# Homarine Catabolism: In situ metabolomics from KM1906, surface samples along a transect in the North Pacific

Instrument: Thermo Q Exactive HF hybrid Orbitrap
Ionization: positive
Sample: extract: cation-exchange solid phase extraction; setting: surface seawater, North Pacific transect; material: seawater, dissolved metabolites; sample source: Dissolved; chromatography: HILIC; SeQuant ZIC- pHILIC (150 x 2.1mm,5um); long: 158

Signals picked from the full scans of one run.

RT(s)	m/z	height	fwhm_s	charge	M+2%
579	74.024	1.6e4	10	-	-
580	107.967	3.3e4	119	-	-
580	102.055	2.7e4	21	-	-
581	193.050	3.7e4	16	-	-
581	207.028	2.0e4	19	-	-
581	188.092	1.9e4	19	-	-
581	366.373	1.8e4	7	-	-
582	171.076	1.8e4	13	-	-
584	145.170	1.8e4	14	-	-
585	111.067	4.9e4	26	-	-
585	187.144	3.8e4	16	-	-
585	256.059	2.2e4	62	-	-
585	477.868	2.1e4	73	-	-
585	277.098	1.7e4	6	-	-
585	304.899	1.6e4	29	-	-
586	96.056	4.4e4	19	-	-
586	85.051	4.3e4	13	-	-
586	69.045	3.9e4	15	-	-
586	382.130	3.8e4	76	-	-
586	123.055	3.6e4	8	-	-
586	137.057	2.6e4	5	-	-
586	128.057	2.3e4	14	-	-
586	224.113	2.2e4	14	-	-
586	145.097	1.9e4	92	-	-
586	159.022	1.9e4	16	-	-
586	144.081	1.7e4	25	-	-
587	236.072	7.5e4	210	-	-
587	120.056	4.1e4	13	-	-
587	126.053	2.4e4	69	-	-
587	113.046	2.4e4	14	-	-
587	223.960	2.3e4	15	-	-
587	137.051	2.2e4	13	-	-
587	97.051	2.0e4	10	-	-
587	136.062	1.9e4	18	-	-
588	70.041	2.4e4	13	-	-
588	115.075	1.9e4	35	-	-
588	251.984	1.7e4	10	-	-
589	146.980	8.2e4	322	-	-
589	162.112	6.4e4	16	-	-
589	282.030	1.9e4	11	-	-
589	92.071	1.9e4	5	-	-
589	72.045	1.8e4	28	-	-
589	166.975	1.7e4	37	-	-
589	123.067	1.7e4	40	-	-
589	106.065	1.7e4	12	-	-
590	136.047	4.3e4	14	-	-
591	196.060	4.2e4	13	-	-
591	178.107	3.0e4	20	-	-
591	198.185	2.5e4	20	-	-
591	179.073	2.5e4	18	-	-
591	139.112	2.2e4	193	-	-
591	73.065	2.2e4	57	-	-
591	143.045	2.2e4	17	-	-
591	130.065	2.1e4	36	-	-
591	142.061	2.1e4	36	-	-
591	392.960	1.9e4	66	-	-
591	193.134	1.6e4	55	-	-
592	220.133	1.1e5	4	-	-
592	161.096	9.3e4	6	-	-
592	343.295	9.1e4	4	-	-
592	256.263	8.8e4	4	-	-
592	492.324	7.7e4	4	-	-
592	424.263	6.7e4	5	-	-
592	234.185	5.6e4	5	-	-
592	124.100	5.5e4	6	-	-
592	288.289	4.9e4	4	-	-
592	315.300	4.4e4	13	-	-
592	420.332	4.0e4	5	-	-
592	384.358	3.9e4	10	-	-
592	231.159	3.0e4	21	-	-
592	360.180	2.9e4	11	-	-
592	680.480	2.5e4	42	-	-
592	146.117	2.4e4	19	-	-
592	227.268	2.4e4	43	-	-
592	396.394	2.4e4	19	-	-
592	356.279	2.3e4	35	-	-
592	261.143	2.2e4	14	-	-
592	316.284	2.1e4	12	-	-
592	141.983	2.1e4	7	-	-
592	170.154	2.1e4	28	-	-
592	140.107	2.1e4	62	-	-
592	138.055	1.9e4	24	-	-
592	242.222	1.9e4	6	-	-
592	105.070	1.9e4	63	-	-
592	153.127	1.8e4	7	-	-
592	218.211	1.7e4	6	-	-
592	243.207	1.7e4	9	-	-
592	209.153	1.6e4	7	-	-
592	169.086	1.6e4	37	-	-
592	273.253	1.6e4	5	-	-
592	369.135	2.6e4	66	-	-
592	182.044	2.5e4	15	-	-
592	272.143	1.9e4	11	-	-
592	368.097	1.7e4	18	-	-
592	113.060	1.6e4	36	-	-
593	129.102	1.6e4	33	-	-
595	251.223	1.6e4	31	-	-
595	162.929	1.6e4	14	-	-
596	123.040	7.5e4	42	-	-
596	108.045	2.3e4	26	-	-
596	151.097	2.1e4	17	-	-
597	136.039	3.4e4	15	-	-
597	227.271	1.6e4	7	-	-
598	234.133	2.0e4	64	-	-
598	218.138	2.0e4	17	-	-
598	153.077	1.9e4	40	-	-
598	106.052	1.8e4	49	-	-
598	87.064	1.6e4	8	-	-
599	378.905	1.7e4	16	-	-
600	136.112	1.7e4	34	-	-
601	112.087	3.2e4	224	-	-
601	232.060	2.5e4	28	-	-
601	106.075	2.0e4	107	-	-
601	356.279	1.6e4	35	-	-
602	196.975	2.6e4	80	-	-
603	236.149	5.6e4	17	-	-
603	266.100	2.9e4	55	-	-
603	147.080	2.1e4	66	-	-
603	174.998	1.8e4	10	-	-
603	445.165	1.7e4	17	-	-
604	239.026	3.1e4	15	-	-
604	214.984	2.7e4	106	-	-
604	417.846	1.7e4	37	-	-
604	140.037	1.7e4	24	-	-
604	272.142	1.6e4	10	-	-
604	460.854	1.6e4	6	-	-
605	158.081	1.8e4	28	-	-
605	315.920	1.7e4	22	-	-
605	398.913	2.0e4	31	-	-
605	418.844	1.6e4	7	-	-
605	157.028	1.6e4	29	-	-
606	198.128	1.6e4	16	-	-
607	87.064	1.8e4	17	-	-
607	109.065	1.6e4	9	-	-
608	143.107	2.1e4	75	-	-
609	162.076	4.5e4	16	-	-
609	141.954	3.0e4	25	-	-
609	257.036	2.2e4	20	-	-
609	160.097	1.8e4	6	-	-
610	205.068	3.2e4	19	-	-
610	367.072	1.9e4	16	-	-
610	242.222	1.8e4	17	-	-
610	212.164	1.6e4	21	-	-
612	122.071	2.0e4	85	-	-
612	360.180	1.8e4	20	-	-
612	300.977	1.7e4	14	-	-
613	194.045	2.2e4	14	-	-
614	332.185	1.6e4	24	-	-
614	366.109	1.6e4	34	-	-
615	182.048	2.6e4	97	-	-
615	536.780	1.7e4	43	-	-
615	166.975	1.6e4	13	-	-
616	160.982	2.2e4	14	-	-
616	185.154	1.7e4	23	-	-
616	547.915	1.7e4	18	-	-
616	124.100	1.6e4	6	-	-
617	195.076	3.2e4	18	-	-
617	159.076	2.8e4	17	-	-
617	198.149	1.6e4	16	-	-
618	90.055	8.0e4	19	-	-
618	162.984	2.8e4	41	-	-
618	152.128	1.9e4	12	-	-
618	630.848	1.7e4	17	-	-
618	360.852	1.6e4	32	-	-
619	476.814	1.6e4	9	-	-
619	120.066	4.8e4	22	-	-
619	185.056	3.5e4	15	-	-
620	223.038	2.6e4	16	-	-
620	278.995	1.9e4	47	-	-
621	97.017	8.0e4	111	-	-
621	134.081	3.7e4	21	-	-
621	267.002	3.4e4	15	-	-
621	97.051	2.2e4	11	-	-
621	227.269	1.7e4	10	-	-
622	112.062	1.1e5	18	-	-
622	245.020	3.6e4	13	-	-
622	574.852	2.6e4	15	-	-
622	72.045	1.8e4	21	-	-
622	179.064	1.7e4	7	-	-
622	137.057	1.7e4	11	-	-
622	160.181	1.6e4	22	-	-
623	176.092	5.9e4	30	-	-
623	102.055	2.1e4	15	-	-
623	242.045	1.8e4	10	-	-
623	310.071	1.8e4	15	-	-
623	282.030	1.7e4	27	-	-
623	144.081	1.7e4	19	-	-
623	183.040	1.7e4	15	-	-
623	99.067	1.7e4	13	-	-
623	202.921	1.6e4	30	-	-
623	422.869	1.6e4	21	-	-
623	246.133	1.6e4	17	-	-
624	107.061	2.0e4	16	-	-
624	106.065	1.8e4	11	-	-
624	272.143	1.7e4	13	-	-
625	157.097	1.8e4	29	-	-
627	92.071	1.6e4	19	-	-
628	149.117	1.7e4	20	-	-
628	124.051	1.6e4	28	-	-
629	244.060	2.9e4	24	-	-
